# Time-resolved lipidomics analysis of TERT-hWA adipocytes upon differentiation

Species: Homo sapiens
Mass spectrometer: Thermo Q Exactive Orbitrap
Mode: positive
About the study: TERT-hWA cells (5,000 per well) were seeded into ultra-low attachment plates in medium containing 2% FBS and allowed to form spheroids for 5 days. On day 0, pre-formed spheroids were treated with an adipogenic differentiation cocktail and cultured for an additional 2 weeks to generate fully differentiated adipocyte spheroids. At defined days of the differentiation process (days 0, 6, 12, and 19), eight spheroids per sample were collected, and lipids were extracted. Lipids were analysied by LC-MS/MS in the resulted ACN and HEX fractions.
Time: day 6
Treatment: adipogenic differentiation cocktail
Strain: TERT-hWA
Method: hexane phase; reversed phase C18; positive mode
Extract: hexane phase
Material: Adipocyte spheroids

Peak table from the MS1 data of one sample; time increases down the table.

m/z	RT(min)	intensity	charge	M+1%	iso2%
317.8858	9.87	2.5e4	-	-	-
558.4878	9.91	6.3e4	-	-	-
352.1031	9.91	3.9e4	-	-	-
496.8272	9.91	3.5e4	-	-	-
381.1890	9.96	3.1e4	-	-	-
672.5259	9.96	3.0e4	-	-	-
525.3011	10.01	7.5e4	-	-	-
447.3810	10.01	4.7e4	-	-	-
297.1689	10.01	3.0e4	-	-	-
351.0997	10.05	1.7e5	-	-	-
517.4262	10.05	1.5e5	1	39	-
271.0331	10.05	6.7e4	-	-	-
460.4731	10.05	5.9e4	-	-	-
580.4948	10.10	8.6e4	-	-	-
555.3820	10.10	4.9e4	-	-	-
563.4871	10.10	4.9e4	-	-	-
278.2694	10.10	3.8e4	-	-	-
539.4081	10.14	1.6e5	1	45	-
692.4815	10.14	1.0e5	-	-	-
360.3629	10.14	5.9e4	-	-	-
399.2506	10.14	4.3e4	-	-	-
888.7670	10.14	3.3e4	-	-	-
558.3588	10.18	2.6e5	-	-	-
998.2904	10.18	2.1e5	1	97	82
647.4234	10.18	9.3e4	-	-	-
251.1271	10.18	4.6e4	-	-	-
326.2689	10.18	3.7e4	-	-	-
322.2955	10.18	2.9e4	-	-	-
661.4808	10.23	9.3e4	-	-	-
708.5784	10.23	6.6e4	-	-	-
710.5942	10.23	3.9e4	-	-	-
476.9060	10.23	3.3e4	-	-	-
346.0323	10.23	2.8e4	-	-	-
713.5335	10.27	6.1e4	-	-	-
569.4003	10.27	5.5e4	-	-	-
348.9906	10.27	5.4e4	-	-	-
349.0606	10.27	5.1e4	-	-	-
316.2485	10.27	3.3e4	-	-	-
560.4233	10.27	3.1e4	-	-	-
628.1942	10.27	2.6e4	-	-	-
554.5631	10.32	1.9e5	1	36	-
531.4868	10.32	1.9e5	1	36	-
836.5836	10.32	1.5e5	1	61	-
813.5074	10.32	7.2e4	-	-	-
688.5222	10.32	3.2e4	-	-	-
295.1520	10.36	4.6e4	-	-	-
317.1362	10.36	4.0e4	-	-	-
283.1904	10.36	3.3e4	-	-	-
672.4997	10.41	1.1e5	-	-	-
341.1576	10.41	6.0e4	-	-	-
309.2040	10.41	5.5e4	-	-	-
269.0746	10.41	5.4e4	-	-	-
297.1313	10.41	4.5e4	-	-	-
369.1891	10.41	4.4e4	-	-	-
309.1313	10.41	4.1e4	-	-	-
267.1207	10.45	7.6e4	-	-	-
329.1575	10.45	6.0e4	-	-	-
285.1312	10.45	5.8e4	-	-	-
323.1470	10.45	5.3e4	-	-	-
283.1524	10.45	5.1e4	-	-	-
762.6249	10.45	5.0e4	-	-	-
380.2800	10.45	4.3e4	-	-	-
390.2492	10.45	4.3e4	-	-	-
343.1732	10.45	4.1e4	-	-	-
313.2356	10.45	3.8e4	-	-	-
366.2643	10.45	3.5e4	-	-	-
397.1839	10.45	3.4e4	-	-	-
381.1888	10.45	3.4e4	-	-	-
736.6093	10.50	1.9e5	1	43	-
337.2527	10.50	1.8e5	-	-	-
635.4445	10.50	1.5e5	-	-	-
392.3066	10.50	1.4e5	-	-	-
700.5676	10.50	1.3e5	-	-	-
686.5517	10.50	1.3e5	-	-	-
714.5832	10.50	1.1e5	-	-	-
425.2155	10.50	9.2e4	-	-	-
589.3891	10.50	7.6e4	-	-	-
311.1469	10.50	7.5e4	-	-	-
299.1470	10.50	6.2e4	-	-	-
562.5411	10.50	5.1e4	-	-	-
295.1156	10.50	4.8e4	-	-	-
408.3111	10.50	4.5e4	-	-	-
548.5055	10.50	4.5e4	-	-	-
411.1727	10.50	4.4e4	-	-	-
719.8550	10.50	4.4e4	-	-	-
327.1784	10.50	4.4e4	-	-	-
546.3438	10.50	4.2e4	-	-	-
352.2481	10.50	4.1e4	-	-	-
268.1757	10.50	4.1e4	-	-	-
367.1733	10.50	3.9e4	-	-	-
325.1996	10.50	3.6e4	-	-	-
328.2485	10.50	3.3e4	-	-	-
518.4576	10.54	1.5e5	-	-	-
546.4871	10.54	1.2e5	-	-	-
524.5047	10.54	1.0e5	-	-	-
271.1156	10.54	7.3e4	-	-	-
709.8259	10.54	4.9e4	-	-	-
325.1627	10.54	4.7e4	-	-	-
283.1156	10.54	4.4e4	-	-	-
376.2334	10.54	4.3e4	-	-	-
414.3132	10.54	4.1e4	-	-	-
520.4735	10.58	1.5e5	-	-	-
834.2208	10.58	7.3e4	-	-	-
339.1419	10.58	5.1e4	-	-	-
293.1732	10.58	4.9e4	-	-	-
269.1749	10.58	4.4e4	-	-	-
814.5108	10.58	4.0e4	-	-	-
717.4518	10.63	2.5e5	1	56	-
576.4994	10.63	2.4e5	1	37	-
562.4839	10.63	1.9e5	-	-	-
590.5152	10.63	1.1e5	-	-	-
637.4818	10.63	1.0e5	-	-	-
313.1623	10.63	6.7e4	-	-	-
428.1995	10.63	5.3e4	-	-	-
399.1785	10.63	4.9e4	-	-	-
283.2259	10.63	3.6e4	-	-	-
556.4939	10.67	1.9e5	-	-	-
311.2565	10.67	1.1e5	-	-	-
651.8676	10.67	5.9e4	-	-	-
545.4587	10.67	5.1e4	-	-	-
257.1365	10.67	4.0e4	-	-	-
585.4488	10.72	2.7e5	1	45	-
547.4725	10.72	1.0e5	-	-	-
580.4940	10.76	2.6e5	1	40	-
604.3814	10.76	1.9e5	-	-	-
748.4565	10.76	1.2e5	-	-	-
604.7906	10.76	5.6e4	-	-	-
796.5270	10.81	2.0e5	1	62	-
393.2892	10.81	1.1e5	-	-	-
572.4878	10.81	6.7e4	-	-	-
743.3916	10.85	2.2e5	-	-	-
824.5226	10.85	2.0e5	1	51	-
889.3969	10.85	1.8e5	-	-	-
777.5688	10.85	1.6e5	-	-	-
835.5234	10.85	1.3e5	-	-	-
793.5389	10.85	1.3e5	-	-	-
957.3845	10.85	1.3e5	-	-	-
648.4282	10.85	1.1e5	-	-	-
706.4949	10.85	1.0e5	-	-	-
670.4105	10.85	1.0e5	-	-	-
810.5719	10.85	1.0e5	-	-	-
707.4929	10.85	1.0e5	-	-	-
963.5871	10.85	7.7e4	1	90	-
571.4616	10.85	7.5e4	-	-	-
567.8924	10.85	7.1e4	-	-	-
462.1472	10.85	5.5e4	-	-	-
259.1524	10.85	4.8e4	-	-	-
295.9425	10.85	4.3e4	-	-	-
708.5946	10.90	1.3e5	-	-	-
1070.7554	10.90	9.5e4	-	-	-
400.8278	10.90	8.8e4	-	-	-
811.3829	10.90	8.7e4	-	-	-
578.3746	10.90	5.4e4	-	-	-
640.8345	10.94	8.1e4	-	-	-
489.3950	10.94	6.7e4	-	-	-
468.8907	10.94	5.3e4	-	-	-
670.1508	10.94	5.1e4	-	-	-
495.2299	10.94	4.5e4	-	-	-
284.9933	10.94	3.4e4	-	-	-
251.2006	10.99	6.3e4	-	-	-
849.6028	11.03	1.2e5	-	-	-
494.8304	11.03	7.8e4	-	-	-
954.7559	11.03	5.4e4	-	-	-
668.6202	11.03	4.8e4	-	-	-
627.2166	11.03	4.0e4	-	-	-
808.5511	11.08	1.1e5	-	-	-
566.4792	11.08	9.0e4	-	-	-
708.8195	11.08	5.7e4	-	-	-
571.4354	11.08	5.3e4	-	-	-
615.4883	11.08	4.6e4	-	-	-
360.8509	11.08	3.7e4	-	-	-
367.1732	11.08	3.2e4	-	-	-
283.1753	11.08	3.2e4	-	-	-
304.8945	11.08	3.1e4	-	-	-
613.4815	11.13	9.1e4	-	-	-
776.8068	11.13	4.7e4	-	-	-
489.8767	11.13	4.1e4	-	-	-
389.3463	11.13	3.9e4	-	-	-
280.8379	11.13	3.4e4	-	-	-
1072.3089	11.17	1.8e5	1	88	87
381.3412	11.17	3.8e4	-	-	-
484.8007	11.17	3.7e4	-	-	-
787.8427	11.17	3.0e4	-	-	-
550.2183	11.21	2.0e5	1	47	-
576.5571	11.21	6.7e4	-	-	-
378.3582	11.21	5.4e4	-	-	-
888.7657	11.21	4.2e4	-	-	-
258.2067	11.21	3.4e4	-	-	-
731.4674	11.26	2.1e5	1	52	-
515.4132	11.26	6.7e4	-	-	-
518.5152	11.26	6.1e4	-	-	-
513.3716	11.26	5.2e4	-	-	-
283.1156	11.26	3.4e4	-	-	-
450.3218	11.26	3.4e4	-	-	-
560.4718	11.30	2.2e5	1	31	-
553.3699	11.30	1.2e5	-	-	-
520.5095	11.30	1.0e5	-	-	-
576.4764	11.30	7.5e4	-	-	-
505.3642	11.30	5.6e4	-	-	-
269.0746	11.30	4.6e4	-	-	-
